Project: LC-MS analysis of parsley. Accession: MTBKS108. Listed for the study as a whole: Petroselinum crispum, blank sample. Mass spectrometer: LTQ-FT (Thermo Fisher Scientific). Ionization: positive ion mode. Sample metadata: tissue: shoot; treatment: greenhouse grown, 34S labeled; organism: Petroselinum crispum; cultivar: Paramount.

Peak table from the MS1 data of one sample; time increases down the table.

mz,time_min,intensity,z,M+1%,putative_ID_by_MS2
1331.3211,48.84,4.9e5,1,59,
434.2028,48.94,2.1e5,1,16,
627.3240,48.97,1.5e5,1,26,
652.3933,49.09,2.3e6,1,26,
617.3582,49.09,2.1e5,1,26,
457.2077,49.12,1.4e5,1,24,
681.1651,49.24,2.4e7,1,33,
1361.3306,49.27,1.0e6,1,66,
551.1409,49.36,1.7e5,1,24,
679.2970,49.42,3.3e6,1,35,
446.1660,49.42,1.0e6,1,16,
429.1397,49.42,3.6e5,1,18,
411.1293,49.42,1.4e5,1,21,
1109.3031,49.45,1.4e5,1,55,
696.4194,49.61,1.5e6,1,26,
737.1550,49.80,9.0e6,1,30,
1473.3134,49.80,1.6e5,1,71,
651.1549,49.87,3.7e6,1,28,
1387.3097,49.87,1.2e5,1,60,
459.2229,49.93,3.5e5,1,21,
665.2086,49.99,5.5e5,1,32,C31H37O16+
740.4463,50.06,6.7e5,1,30,
823.2313,50.06,1.9e5,1,37,
466.2650,50.19,3.7e5,1,18,
713.3242,50.25,2.4e5,1,33,
609.1823,50.31,1.8e5,1,28,
784.4739,50.47,2.1e5,1,35,
1037.2214,50.54,6.2e5,1,46,
519.1018,50.54,2.8e5,1,34,
519.1124,50.58,1.3e7,1,22,
1255.2663,50.58,1.4e5,1,69,
767.1678,50.68,2.3e5,1,35,
651.1546,50.80,3.9e6,1,25,
466.2651,50.80,1.5e5,1,21,
1301.3092,50.80,1.2e5,1,63,
737.1932,51.10,3.6e5,1,31,
549.1231,51.13,5.4e6,1,21,
1067.2330,51.13,1.4e5,1,47,
1097.2444,51.16,1.7e5,1,50,
679.1878,51.23,1.9e5,1,32,
677.2825,51.27,3.1e5,1,33,
651.1547,51.40,2.3e6,1,26,
549.1604,51.49,1.3e5,1,27,
651.1546,51.59,1.7e6,1,27,
610.2345,51.59,2.9e5,1,23,
460.1813,51.76,3.0e5,1,16,
857.2141,51.76,1.6e5,1,38,
607.1653,52.16,1.4e6,1,28,
466.2645,52.16,6.5e5,1,18,
751.2064,52.22,2.1e6,1,31,
693.1661,52.22,7.5e5,1,28,
442.2649,52.32,1.8e5,1,17,
721.2336,52.45,6.4e5,1,32,
695.1805,52.52,1.7e6,1,29,
416.1917,52.59,1.3e5,1,19,
827.2031,52.80,2.0e5,1,38,
797.1916,53.06,5.0e5,1,36,
466.2646,53.35,2.2e5,1,20,
635.1594,53.74,1.7e6,1,26,
651.1550,53.89,6.2e5,1,26,
655.1650,54.22,6.8e5,1,27,
807.2321,54.37,1.6e6,1,36,
625.1541,54.88,2.3e6,1,28,
642.1820,54.88,2.7e5,1,31,
490.1708,55.03,1.9e5,1,22,
655.1664,55.58,1.5e5,1,32,
634.2131,55.68,7.0e5,1,29,
617.1863,55.71,8.7e5,1,27,
453.1393,55.71,3.7e5,1,20,
1192.3565,55.75,1.2e5,1,54,
395.0971,55.82,1.0e6,1,15,
559.1439,55.85,2.9e6,1,25,
1117.2858,55.85,2.9e5,1,55,
1134.3126,55.85,2.7e5,1,61,
651.1566,55.89,3.2e5,1,27,
576.1706,55.92,1.9e6,1,25,
490.1710,56.09,1.5e5,1,23,
634.2125,56.52,4.1e6,1,28,
1250.3981,56.52,7.4e5,1,59,
453.1388,56.56,5.5e6,1,18,
1069.3220,56.56,7.5e5,1,49,
617.1860,56.60,4.1e6,1,28,
1233.3712,56.60,7.7e5,1,62,
905.2739,56.60,7.5e5,1,37,
721.1995,56.60,4.3e5,1,30,
435.1294,56.60,1.3e5,1,20,
649.2145,56.60,1.2e5,1,34,
453.1308,56.60,1.2e5,1,25,
634.1955,56.60,1.2e5,1,41,
471.1496,56.63,1.9e6,1,18,
1175.3284,56.73,5.7e5,1,59,
1192.3561,56.73,4.8e5,1,63,
847.2317,56.73,4.7e5,1,42,
1011.2800,56.73,4.1e5,1,50,
1120.2963,56.89,1.2e5,-,-,
395.0968,56.99,7.7e6,1,14,
559.1442,56.99,4.9e6,1,24,
1117.2825,56.99,2.4e6,1,53,
789.1875,56.99,2.3e6,1,34,
953.2377,56.99,6.9e5,1,48,
